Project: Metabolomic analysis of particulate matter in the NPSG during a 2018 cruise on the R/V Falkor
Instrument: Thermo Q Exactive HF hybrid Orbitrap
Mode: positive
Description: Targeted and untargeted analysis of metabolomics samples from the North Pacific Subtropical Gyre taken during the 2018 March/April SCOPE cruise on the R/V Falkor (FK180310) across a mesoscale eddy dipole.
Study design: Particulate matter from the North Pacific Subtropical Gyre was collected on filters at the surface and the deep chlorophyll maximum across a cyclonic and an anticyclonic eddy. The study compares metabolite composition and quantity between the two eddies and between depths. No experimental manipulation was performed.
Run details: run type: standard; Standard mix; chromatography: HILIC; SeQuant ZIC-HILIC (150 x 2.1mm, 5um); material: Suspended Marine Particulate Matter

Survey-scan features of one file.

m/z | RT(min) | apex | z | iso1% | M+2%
153.091 | 2.19 | 2.4e5 | - | - | -
141.091 | 2.19 | 2.3e5 | - | - | -
308.170 | 2.19 | 2.0e5 | - | - | -
167.107 | 2.19 | 1.8e5 | - | - | -
243.123 | 2.19 | 1.7e5 | - | - | -
199.097 | 2.19 | 1.7e5 | - | - | -
201.112 | 2.19 | 1.3e5 | - | - | -
181.086 | 2.19 | 1.3e5 | - | - | -
185.117 | 2.19 | 1.2e5 | - | - | -
239.139 | 2.21 | 8.0e5 | 1 | 13 | -
132.102 | 2.21 | 4.7e5 | - | - | -
264.144 | 2.21 | 1.3e5 | - | - | -
112.076 | 2.22 | 2.1e5 | - | - | -
155.070 | 2.22 | 1.6e5 | - | - | -
247.167 | 2.22 | 1.3e5 | - | - | -
122.007 | 2.24 | 9.1e5 | - | - | -
185.081 | 2.24 | 1.8e5 | - | - | -
153.055 | 2.24 | 1.4e5 | - | - | -
171.065 | 2.24 | 1.3e5 | - | - | -
110.060 | 2.24 | 1.2e5 | - | - | -
152.071 | 2.27 | 9.2e5 | - | - | -
124.076 | 2.35 | 2.3e5 | - | - | -
136.062 | 2.36 | 3.9e5 | - | - | -
239.175 | 2.36 | 3.8e5 | 1 | 13 | -
367.094 | 2.36 | 3.3e5 | - | - | -
130.086 | 2.36 | 3.1e5 | - | - | -
357.098 | 2.36 | 1.3e5 | - | - | -
298.097 | 2.38 | 5.0e6 | 1 | 11 | 4
312.041 | 2.38 | 1.7e6 | - | - | -
94.546 | 2.38 | 2.9e5 | - | - | -
313.000 | 2.38 | 1.2e5 | - | - | -
225.021 | 2.39 | 1.5e5 | - | - | -
90.038 | 2.47 | 9.7e5 | - | - | -
118.032 | 2.51 | 1.8e6 | - | - | -
368.013 | 2.51 | 1.4e5 | - | - | -
94.546 | 2.53 | 2.8e5 | - | - | -
127.050 | 2.58 | 8.4e5 | 1 | 6 | -
286.070 | 2.58 | 1.6e5 | - | - | -
223.046 | 2.70 | 3.1e5 | - | - | -
94.546 | 2.81 | 2.6e5 | - | - | -
177.040 | 2.85 | 1.4e5 | - | - | -
94.546 | 3.20 | 2.4e5 | - | - | -
233.915 | 3.25 | 3.2e6 | - | - | -
146.081 | 3.25 | 1.2e6 | - | - | -
322.847 | 3.25 | 2.6e5 | - | - | -
87.092 | 3.27 | 5.5e5 | - | - | -
101.071 | 3.27 | 1.9e5 | - | - | -
326.844 | 3.27 | 1.4e5 | - | - | -
144.982 | 3.28 | 1.0e7 | 1 | 4 | 43
235.913 | 3.28 | 2.9e6 | 1 | 5 | 23
353.936 | 3.28 | 2.4e6 | 1 | 4 | 43
324.846 | 3.28 | 3.4e5 | - | - | -
190.071 | 3.28 | 2.7e5 | - | - | -
103.956 | 3.28 | 2.6e5 | - | - | -
442.869 | 3.28 | 2.1e5 | - | - | -
444.867 | 3.28 | 1.8e5 | - | - | -
411.989 | 3.28 | 1.6e5 | - | - | -
105.954 | 3.28 | 1.5e5 | - | - | -
234.918 | 3.30 | 2.1e5 | - | - | -
76.040 | 3.33 | 4.4e5 | - | - | -
121.966 | 3.33 | 1.3e5 | - | - | -
150.055 | 3.43 | 1.6e5 | - | - | -
168.066 | 3.45 | 4.1e5 | - | - | -
94.546 | 3.45 | 2.8e5 | - | - | -
241.143 | 3.45 | 1.4e5 | - | - | -
92.037 | 3.51 | 1.0e6 | - | - | -
125.096 | 3.56 | 1.9e5 | - | - | -
304.175 | 3.59 | 1.6e5 | - | - | -
128.954 | 3.60 | 3.0e6 | - | - | -
265.003 | 3.60 | 9.4e5 | - | - | -
87.092 | 3.60 | 9.2e5 | - | - | -
98.072 | 3.60 | 6.3e5 | - | - | -
111.092 | 3.60 | 4.2e5 | - | - | -
101.071 | 3.60 | 3.3e5 | - | - | -
113.108 | 3.60 | 3.1e5 | - | - | -
140.082 | 3.60 | 2.5e5 | - | - | -
73.077 | 3.60 | 2.3e5 | - | - | -
102.067 | 3.60 | 2.2e5 | - | - | -
168.946 | 3.60 | 2.0e5 | - | - | -
112.087 | 3.60 | 1.8e5 | - | - | -
380.228 | 3.60 | 1.8e5 | - | - | -
128.082 | 3.60 | 1.8e5 | - | - | -
85.077 | 3.60 | 1.6e5 | - | - | -
103.087 | 3.60 | 1.6e5 | - | - | -
210.160 | 3.60 | 1.4e5 | - | - | -
376.233 | 3.60 | 1.2e5 | - | - | -
213.149 | 3.60 | 1.2e5 | - | - | -
290.160 | 3.62 | 2.3e5 | - | - | -
334.186 | 3.63 | 2.9e5 | - | - | -
348.202 | 3.63 | 1.4e5 | - | - | -
250.988 | 3.66 | 1.1e7 | 1 | 2 | -
268.014 | 3.66 | 7.9e5 | - | - | -
121.101 | 3.66 | 3.1e5 | - | - | -
278.160 | 3.66 | 2.3e5 | - | - | -
373.093 | 3.66 | 2.0e5 | - | - | -
285.030 | 3.66 | 1.5e5 | - | - | -
124.084 | 3.66 | 1.3e5 | - | - | -
111.081 | 3.68 | 6.2e5 | 1 | 8 | -
95.024 | 3.71 | 1.6e5 | - | - | -
94.546 | 3.75 | 2.7e5 | - | - | -
324.202 | 3.78 | 1.3e5 | - | - | -
231.243 | 3.80 | 1.2e5 | - | - | -
173.081 | 3.83 | 3.6e5 | - | - | -
128.954 | 3.84 | 2.6e6 | - | - | -
87.092 | 3.84 | 5.4e5 | - | - | -
101.071 | 3.84 | 2.1e5 | - | - | -
168.946 | 3.84 | 2.0e5 | - | - | -
126.103 | 3.84 | 1.6e5 | - | - | -
140.082 | 3.84 | 1.5e5 | - | - | -
254.137 | 3.84 | 1.2e5 | - | - | -
232.154 | 3.87 | 1.2e8 | 1 | 12 | 1
257.138 | 3.87 | 1.2e5 | - | - | -
92.037 | 3.89 | 1.1e6 | - | - | -
85.029 | 3.89 | 6.9e5 | - | - | -
211.133 | 3.89 | 2.6e5 | - | - | -
225.112 | 3.89 | 1.4e5 | - | - | -
197.117 | 3.90 | 1.7e5 | - | - | -
241.154 | 3.90 | 1.2e5 | - | - | -
123.100 | 3.95 | 2.6e5 | - | - | -
181.122 | 3.95 | 2.1e5 | - | - | -
157.086 | 3.96 | 1.4e5 | - | - | -
292.014 | 3.98 | 2.8e5 | - | - | -
215.128 | 3.98 | 1.9e5 | - | - | -
139.075 | 4.02 | 3.4e5 | - | - | -
336.202 | 4.02 | 2.9e5 | - | - | -
322.186 | 4.02 | 1.8e5 | - | - | -
378.212 | 4.02 | 1.5e5 | - | - | -
122.097 | 4.04 | 2.7e6 | - | - | -
100.076 | 4.04 | 5.8e5 | - | - | -
339.345 | 4.04 | 3.7e5 | - | - | -
94.546 | 4.04 | 3.0e5 | - | - | -
362.217 | 4.04 | 1.8e5 | - | - | -
292.175 | 4.04 | 1.8e5 | - | - | -
195.138 | 4.04 | 1.7e5 | - | - | -
193.122 | 4.04 | 1.6e5 | - | - | -
179.107 | 4.05 | 2.0e5 | - | - | -
229.144 | 4.07 | 1.3e5 | - | - | -
338.342 | 4.08 | 1.4e6 | - | - | -
282.279 | 4.08 | 4.9e5 | - | - | -
318.191 | 4.08 | 2.2e5 | - | - | -
123.081 | 4.10 | 1.5e6 | - | - | -
91.030 | 4.10 | 1.3e5 | - | - | -
181.170 | 4.11 | 2.4e5 | - | - | -
94.546 | 4.13 | 2.9e5 | - | - | -
386.042 | 4.19 | 1.7e6 | 1 | 8 | -
521.097 | 4.19 | 6.8e5 | 1 | 15 | -
447.095 | 4.19 | 4.3e5 | 1 | 13 | -
135.653 | 4.19 | 1.4e5 | - | - | -
136.472 | 4.19 | 1.3e5 | - | - | -
288.180 | 4.19 | 1.2e5 | - | - | -
239.010 | 4.19 | 1.2e5 | - | - | -
136.062 | 4.20 | 1.1e8 | 1 | 5 | -
137.059 | 4.20 | 1.9e6 | 1 | 6 | -
119.035 | 4.20 | 6.4e5 | 1 | 7 | -
431.100 | 4.22 | 1.8e5 | - | - | -
100.076 | 4.32 | 6.0e5 | - | - | -
114.066 | 4.46 | 1.6e6 | - | - | -
132.066 | 4.56 | 9.1e5 | 1 | 6 | 4
76.040 | 4.56 | 4.2e5 | - | - | -
72.081 | 4.62 | 1.6e5 | - | - | -
94.546 | 4.65 | 3.0e5 | - | - | -
219.136 | 4.89 | 1.8e5 | - | - | -
218.139 | 4.91 | 3.8e7 | 1 | 11 | -
85.029 | 4.92 | 3.0e5 | - | - | -
125.060 | 4.92 | 1.7e5 | - | - | -
97.065 | 4.97 | 7.2e5 | - | - | -
137.096 | 4.97 | 3.1e5 | - | - | -
220.143 | 4.97 | 2.9e5 | - | - | -
276.196 | 4.98 | 3.0e5 | - | - | -
94.546 | 5.00 | 3.0e5 | - | - | -
223.977 | 5.21 | 2.6e5 | - | - | -
94.546 | 5.23 | 2.8e5 | - | - | -
103.055 | 5.30 | 4.7e5 | - | - | -
166.086 | 5.32 | 4.9e6 | 1 | 10 | -
120.081 | 5.32 | 4.8e6 | 1 | 9 | -
118.065 | 5.32 | 5.9e5 | - | - | -
270.109 | 5.32 | 1.3e5 | - | - | -
94.546 | 5.41 | 2.8e5 | - | - | -
232.154 | 5.70 | 1.6e6 | - | - | -
136.062 | 5.70 | 1.5e6 | - | - | -
280.263 | 5.70 | 1.7e5 | - | - | -
94.546 | 5.73 | 3.0e5 | - | - | -
144.102 | 5.75 | 1.3e7 | - | - | -
60.082 | 5.75 | 8.4e5 | 1 | 9 | -
145.105 | 5.81 | 9.7e5 | - | - | -
94.546 | 5.91 | 3.0e5 | - | - | -
326.056 | 5.94 | 1.6e5 | - | - | -
401.125 | 6.00 | 3.2e5 | - | - | -
429.004 | 6.00 | 1.2e5 | - | - | -
76.076 | 6.02 | 1.9e7 | 1 | 3 | -
151.144 | 6.02 | 3.1e5 | - | - | -
244.111 | 6.03 | 2.2e5 | - | - | -
384.109 | 6.03 | 1.6e5 | - | - | -
382.082 | 6.25 | 1.8e5 | - | - | -
102.128 | 6.44 | 2.9e5 | - | - | -
94.546 | 6.47 | 4.0e5 | - | - | -
213.112 | 6.52 | 1.4e5 | - | - | -
276.144 | 6.53 | 1.7e5 | - | - | -
392.228 | 6.53 | 1.6e5 | - | - | -
145.050 | 6.53 | 1.5e5 | - | - | -
225.207 | 6.53 | 1.4e5 | - | - | -
204.123 | 6.55 | 8.0e7 | 1 | 10 | 1
232.154 | 6.56 | 8.8e5 | - | - | -
136.062 | 6.56 | 6.4e5 | - | - | -
87.092 | 6.56 | 2.7e5 | - | - | -
117.756 | 6.56 | 1.3e5 | - | - | -
118.418 | 6.56 | 1.2e5 | - | - | -
85.029 | 6.58 | 7.2e5 | - | - | -
119.084 | 6.59 | 4.3e5 | - | - | -
118.086 | 6.61 | 1.1e8 | 1 | 6 | -
176.139 | 6.61 | 1.6e5 | - | - | -
148.060 | 6.62 | 2.6e5 | - | - | -
127.076 | 6.64 | 1.7e5 | - | - | -
106.087 | 6.67 | 1.7e5 | - | - | -
162.076 | 6.68 | 1.4e5 | - | - | -
118.050 | 6.73 | 2.1e5 | - | - | -
86.097 | 6.74 | 1.8e6 | 1 | 7 | -
137.027 | 6.74 | 2.5e5 | - | - | -
76.040 | 6.74 | 2.4e5 | - | - | -
132.102 | 6.76 | 5.1e6 | 1 | 7 | -
97.065 | 6.76 | 6.3e5 | - | - | -
236.124 | 6.76 | 2.7e5 | - | - | -
382.083 | 6.78 | 1.9e5 | - | - | -
188.128 | 6.78 | 1.6e5 | - | - | -
72.081 | 7.02 | 1.3e5 | - | - | -
104.053 | 7.05 | 4.1e5 | - | - | -
213.054 | 7.05 | 2.3e5 | - | - | -
150.058 | 7.07 | 6.2e6 | 1 | 6 | 5
133.032 | 7.07 | 1.5e6 | 1 | 6 | 5
130.050 | 7.07 | 4.2e5 | - | - | -
254.081 | 7.07 | 1.8e5 | - | - | -
400.039 | 7.10 | 1.4e5 | - | - | -
138.055 | 7.13 | 1.6e7 | 1 | 7 | -
171.113 | 7.20 | 9.8e5 | - | - | -
190.107 | 7.23 | 2.8e5 | - | - | -
130.159 | 7.29 | 1.6e5 | - | - | -
82.538 | 7.38 | 3.7e5 | - | - | -
266.123 | 7.54 | 2.2e6 | 1 | 10 | -
234.097 | 7.54 | 3.3e5 | - | - | -
105.068 | 7.63 | 1.6e5 | - | - | -
104.071 | 7.64 | 4.3e7 | 1 | 4 | -
208.093 | 7.64 | 2.0e5 | - | - | -
354.051 | 7.66 | 3.2e5 | - | - | -
105.068 | 7.67 | 1.5e5 | - | - | -
314.042 | 7.73 | 2.7e5 | 1 | 16 | -
194.085 | 7.76 | 1.4e5 | - | - | -
74.097 | 7.87 | 5.3e5 | - | - | -
118.086 | 7.94 | 4.8e6 | 1 | 6 | -
368.067 | 7.94 | 1.3e5 | - | - | -
186.160 | 7.94 | 1.2e5 | - | - | -
222.109 | 7.96 | 3.2e5 | - | - | -
72.081 | 7.97 | 1.5e6 | 1 | 5 | -
165.064 | 8.06 | 1.2e5 | - | - | -
61.040 | 8.09 | 7.2e5 | - | - | -
165.064 | 8.15 | 1.2e5 | - | - | -
143.067 | 8.27 | 1.2e5 | - | - | -
366.051 | 8.29 | 5.0e5 | - | - | -
70.066 | 8.30 | 2.7e6 | 1 | 5 | -
116.071 | 8.32 | 2.5e7 | 1 | 6 | -
220.093 | 8.32 | 2.4e5 | - | - | -
358.125 | 8.61 | 3.6e5 | 1 | 23 | -
295.129 | 8.62 | 4.3e6 | 1 | 15 | 2
74.097 | 8.62 | 5.6e5 | - | - | -
120.081 | 8.62 | 2.0e5 | - | - | -
95.050 | 8.67 | 1.6e5 | - | - | -
212.095 | 8.68 | 2.6e6 | - | - | -
122.007 | 8.70 | 7.3e5 | - | - | -
252.119 | 8.70 | 2.9e5 | 1 | 17 | 16
286.104 | 8.70 | 2.5e5 | - | - | -
84.081 | 8.71 | 1.8e6 | 1 | 7 | -
189.123 | 8.72 | 1.7e7 | 1 | 8 | 1
182.081 | 8.72 | 2.4e6 | 1 | 11 | -
136.076 | 8.72 | 8.4e5 | - | - | -
126.091 | 8.72 | 6.7e5 | 1 | 9 | -
119.049 | 8.72 | 2.2e5 | - | - | -
147.044 | 8.72 | 1.6e5 | - | - | -
165.055 | 8.74 | 5.4e5 | - | - | -
213.099 | 8.80 | 1.9e5 | - | - | -
95.044 | 8.82 | 8.6e5 | - | - | -
101.027 | 8.86 | 2.1e5 | - | - | -
198.997 | 8.88 | 1.5e5 | - | - | -
143.004 | 8.88 | 1.3e5 | - | - | -
184.029 | 8.89 | 3.7e5 | - | - | -
102.092 | 9.00 | 1.7e5 | - | - | -
163.110 | 9.00 | 1.2e5 | - | - | -
162.112 | 9.01 | 3.6e7 | 1 | 7 | 1
836.149 | 9.03 | 1.6e5 | - | - | -
125.082 | 9.04 | 1.8e5 | - | - | -
87.045 | 9.11 | 4.9e5 | - | - | -
147.115 | 9.11 | 3.0e5 | - | - | -
146.575 | 9.11 | 1.2e5 | - | - | -
146.117 | 9.13 | 1.0e8 | 1 | 7 | -
118.087 | 9.13 | 4.0e6 | 1 | 6 | -
232.154 | 9.13 | 3.2e6 | - | - | -
144.102 | 9.13 | 3.0e6 | 1 | 6 | -
122.007 | 9.13 | 2.6e6 | 1 | 14 | 12
204.123 | 9.13 | 2.5e6 | - | - | -
189.123 | 9.13 | 1.5e6 | - | - | -
218.139 | 9.13 | 1.2e6 | - | - | -
136.062 | 9.13 | 8.2e5 | - | - | -
87.092 | 9.13 | 7.0e5 | - | - | -
116.071 | 9.13 | 6.9e5 | - | - | -
367.094 | 9.13 | 5.5e5 | - | - | -
163.033 | 9.13 | 5.2e5 | - | - | -
221.023 | 9.13 | 3.6e5 | - | - | -
129.102 | 9.13 | 3.4e5 | - | - | -
64.016 | 9.13 | 3.4e5 | - | - | -
101.071 | 9.13 | 3.1e5 | - | - | -
295.129 | 9.13 | 2.9e5 | - | - | -
411.989 | 9.13 | 2.7e5 | - | - | -
131.118 | 9.13 | 2.5e5 | - | - | -
194.118 | 9.13 | 2.4e5 | - | - | -
73.077 | 9.13 | 2.4e5 | - | - | -
98.072 | 9.13 | 2.4e5 | - | - | -
111.092 | 9.13 | 2.3e5 | - | - | -
223.987 | 9.13 | 2.3e5 | - | - | -
113.108 | 9.13 | 2.1e5 | - | - | -
126.103 | 9.13 | 1.9e5 | - | - | -
239.985 | 9.13 | 1.9e5 | - | - | -
179.997 | 9.13 | 1.8e5 | - | - | -
85.077 | 9.13 | 1.5e5 | - | - | -
272.970 | 9.13 | 1.5e5 | - | - | -
102.067 | 9.13 | 1.3e5 | - | - | -
140.082 | 9.13 | 1.3e5 | - | - | -
145.662 | 9.13 | 1.3e5 | - | - | -
413.987 | 9.13 | 1.2e5 | - | - | -
112.087 | 9.13 | 1.2e5 | - | - | -
429.563 | 9.14 | 1.4e5 | - | - | -
92.037 | 9.16 | 7.5e5 | - | - | -
824.149 | 9.25 | 1.7e5 | 1 | 32 | -
423.563 | 9.25 | 1.3e5 | - | - | -
309.057 | 9.30 | 4.2e5 | 1 | 16 | 12
165.064 | 9.37 | 2.0e5 | - | - | -
72.081 | 9.40 | 1.5e5 | - | - | -
166.053 | 9.43 | 3.8e6 | 1 | 5 | -
149.027 | 9.43 | 5.0e5 | - | - | -
229.049 | 9.43 | 2.6e5 | - | - | -
74.097 | 9.46 | 5.9e5 | 1 | 6 | -
168.049 | 9.49 | 1.6e5 | - | - | -
385.129 | 9.54 | 7.4e6 | 1 | 15 | 4
407.098 | 9.54 | 2.5e5 | 1 | 29 | -
180.087 | 9.60 | 1.4e6 | - | - | -
165.051 | 9.60 | 4.8e5 | - | - | -
136.062 | 9.60 | 2.3e5 | - | - | -
91.055 | 9.60 | 1.5e5 | - | - | -
162.076 | 9.66 | 1.5e6 | - | - | -
144.066 | 9.67 | 1.3e5 | - | - | -
82.538 | 9.81 | 5.8e5 | - | - | -
97.065 | 9.81 | 4.0e5 | - | - | -
82.538 | 9.90 | 5.9e5 | - | - | -
810.133 | 9.90 | 4.8e5 | 1 | 34 | 11
416.555 | 9.91 | 4.2e5 | 2 | 51 | -
832.103 | 9.91 | 2.2e5 | 1 | 43 | -
146.118 | 9.93 | 2.1e6 | - | - | -
122.007 | 9.93 | 1.5e6 | - | - | -
232.154 | 9.93 | 4.9e5 | - | - | -
204.123 | 9.93 | 3.4e5 | - | - | -
218.139 | 9.93 | 2.2e5 | - | - | -
120.973 | 9.93 | 1.8e5 | - | - | -
165.064 | 9.97 | 1.7e5 | - | - | -
427.540 | 10.00 | 1.3e5 | 2 | 47 | -
120.066 | 10.04 | 1.6e6 | 1 | 5 | -
74.061 | 10.05 | 3.1e5 | - | - | -
102.055 | 10.05 | 2.0e5 | - | - | -
61.040 | 10.08 | 5.7e5 | - | - | -
216.086 | 10.08 | 1.3e5 | - | - | -
92.037 | 10.11 | 7.7e5 | - | - | -
234.097 | 10.11 | 3.9e5 | - | - | -
94.046 | 10.12 | 6.4e6 | - | - | -
252.108 | 10.12 | 2.1e6 | 1 | 10 | -
62.061 | 10.15 | 7.3e6 | 1 | 3 | -
146.118 | 10.15 | 2.5e6 | - | - | -
122.007 | 10.15 | 2.0e6 | 1 | 13 | -
104.071 | 10.15 | 1.1e6 | - | - | -
87.092 | 10.15 | 5.9e5 | - | - | -
232.154 | 10.15 | 4.9e5 | - | - | -
97.065 | 10.15 | 4.5e5 | - | - | -
204.123 | 10.15 | 4.1e5 | - | - | -
163.033 | 10.15 | 3.1e5 | - | - | -
218.139 | 10.15 | 3.0e5 | - | - | -
120.973 | 10.15 | 3.0e5 | - | - | -
60.064 | 10.15 | 2.6e5 | - | - | -
73.077 | 10.15 | 2.2e5 | - | - | -
101.071 | 10.15 | 2.0e5 | - | - | -
223.987 | 10.15 | 1.9e5 | - | - | -
103.087 | 10.15 | 1.5e5 | - | - | -
85.077 | 10.15 | 1.2e5 | - | - | -
112.087 | 10.15 | 1.2e5 | - | - | -
230.096 | 10.21 | 5.3e6 | 1 | 10 | 4
114.066 | 10.21 | 6.2e5 | - | - | -
293.092 | 10.21 | 2.3e5 | 1 | 25 | -
194.077 | 10.21 | 2.1e5 | - | - | -
438.568 | 10.21 | 1.4e5 | - | - | -
245.107 | 10.21 | 1.4e5 | - | - | -
132.077 | 10.23 | 8.2e7 | 1 | 4 | -
90.055 | 10.23 | 2.2e6 | 1 | 4 | -
133.074 | 10.23 | 9.8e5 | 1 | 4 | -
94.546 | 10.23 | 8.0e5 | - | - | -
186.106 | 10.23 | 5.2e5 | 1 | 13 | -
854.159 | 10.27 | 1.3e5 | 1 | 32 | -
